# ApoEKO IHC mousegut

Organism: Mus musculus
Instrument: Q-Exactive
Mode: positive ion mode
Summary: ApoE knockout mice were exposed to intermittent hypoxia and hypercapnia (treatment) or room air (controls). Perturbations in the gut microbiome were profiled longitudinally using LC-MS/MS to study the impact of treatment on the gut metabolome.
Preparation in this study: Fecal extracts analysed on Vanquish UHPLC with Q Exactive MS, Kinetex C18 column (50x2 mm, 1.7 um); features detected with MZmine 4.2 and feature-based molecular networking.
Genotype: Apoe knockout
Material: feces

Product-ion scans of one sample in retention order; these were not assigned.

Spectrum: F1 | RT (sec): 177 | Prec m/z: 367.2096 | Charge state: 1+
   mass/charge      rel. int.
-----------------------------
       67.0546              2
       70.0655              2
       81.0701              3
       84.0809              4
       86.0965              4
       93.0700              2
       95.0856              3
      105.0701              2
      107.0857              3
      119.0859              2
      120.0811              2
      121.0651              2
      121.1015              2
      133.1017              2
      148.1124              2
      149.0964              3
      349.1994              4
      367.2094            100
//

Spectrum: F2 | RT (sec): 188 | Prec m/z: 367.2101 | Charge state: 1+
   mass/charge      rel. int.
-----------------------------
       81.0701             10
       86.0966             13
       93.0700              7
       95.0857              8
      105.0701              6
      107.0857              8
      109.0650              5
      109.1015              7
      119.0859              6
      120.0811             10
      121.1016              6
      133.1017              6
      137.0966              7
      147.1172              5
      149.0963              5
      333.2062              6
      349.1998              5
      367.2094            100
//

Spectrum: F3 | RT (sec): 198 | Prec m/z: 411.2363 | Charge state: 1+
   mass/charge      rel. int.
-----------------------------
       67.0546             15
       70.0655             15
       81.0701             30
       84.0809             16
       86.0966             17
       93.0700             21
       95.0856             27
      105.0701             15
      107.0857             18
      109.1014             16
      119.0859             16
      121.1016             15
      131.0860             16
      133.1017             17
      151.1121             20
      279.2318             16
      393.2248             22
      411.2356            100
//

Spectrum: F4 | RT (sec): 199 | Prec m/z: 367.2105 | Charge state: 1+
   mass/charge      rel. int.
-----------------------------
       81.0700             12
       84.0809              8
       86.0966              8
       93.0700             11
       95.0856             11
      107.0857             11
      109.0650              8
      109.1014              8
      119.0859              8
      121.1015              8
      133.1017              9
      137.0602              9
      145.1015              9
      289.1801              9
      315.1959              8
      332.2221             10
      350.2325              9
      367.2094            100
//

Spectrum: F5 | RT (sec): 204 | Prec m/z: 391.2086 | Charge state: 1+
   mass/charge      rel. int.
-----------------------------
       69.0702             12
       81.0701             18
       86.0965             11
       93.0700             15
       95.0492             12
       95.0856             16
      105.0701             10
      107.0857             14
      109.1014             18
      119.0858             11
      121.1015             17
      123.1171             13
      133.1016             12
      135.1173             12
      149.0236             19
      191.1071             10
      227.1278             14
      391.2091            100
//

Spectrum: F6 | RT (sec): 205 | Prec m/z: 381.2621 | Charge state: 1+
   mass/charge      rel. int.
-----------------------------
       70.0655              8
       72.0811             12
       74.0715             11
       81.0701             12
       84.0810             10
       86.0966             11
       93.0700              9
       95.0856             13
      105.0701              8
      107.0857              9
      109.1014              8
      131.0860              8
      133.1014              8
      148.0761             15
      273.1603             10
      289.1553              8
      347.1860              8
      381.2616            100
//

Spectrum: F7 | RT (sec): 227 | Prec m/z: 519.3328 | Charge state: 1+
   mass/charge      rel. int.
-----------------------------
       84.0809             73
       86.0966            100
       95.0856             88
      105.0700             64
      107.0857             80
      109.1015             62
      119.0859             79
      121.1015             64
      133.1016             63
      145.1016             74
      147.1175             64
      159.1169             81
      173.1329             70
      175.1485             89
      184.0740             63
      187.1488             86
      233.1539             55
      483.3109             55
//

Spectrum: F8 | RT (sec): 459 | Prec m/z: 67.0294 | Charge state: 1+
   mass/charge      rel. int.
-----------------------------
       53.0027              2
       54.9960              1
       67.0294            100
//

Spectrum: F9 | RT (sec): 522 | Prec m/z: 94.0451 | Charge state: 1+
   mass/charge      rel. int.
-----------------------------
       53.0391              1
       58.9983              1
       60.0220              1
       62.0243              5
       67.0546              7
       68.0498              4
       71.0294            100
       72.0282             15
       77.0086              1
       80.0346             20
       81.0333              3
       83.0377              1
//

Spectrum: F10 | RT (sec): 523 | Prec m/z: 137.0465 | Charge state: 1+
   mass/charge      rel. int.
-----------------------------
       56.9427              3
       56.9653            100
       72.9374              8
       74.0967             13
       80.9452             10
       90.9477              4
       94.0652              2
       97.9914              6
       98.0601              2
       98.9557              4
       98.9843             12
      113.9640              9
      115.9702              5
      116.0022              3
      116.9665             58
      116.9722             13
      121.0399              3
      131.9747              4
//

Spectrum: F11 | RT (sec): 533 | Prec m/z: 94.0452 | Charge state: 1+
   mass/charge      rel. int.
-----------------------------
       53.0391              3
       55.0547              1
       58.9983              2
       62.0243              5
       67.0546              6
       68.0499              3
       71.0294            100
       72.0282             11
       78.0372              2
       80.0346             16
       81.0334              3
//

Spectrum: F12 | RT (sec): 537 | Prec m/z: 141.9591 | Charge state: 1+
   mass/charge      rel. int.
-----------------------------
       56.9653              7
       61.0077              1
       70.0129             18
       72.9374              2
       79.0181            100
       84.9599              9
       86.0258              1
       88.0233             38
       90.9477              1
       91.0276              1
       97.0286              1
      102.0340              2
      102.9704              2
      113.9640              2
      120.0240              4
//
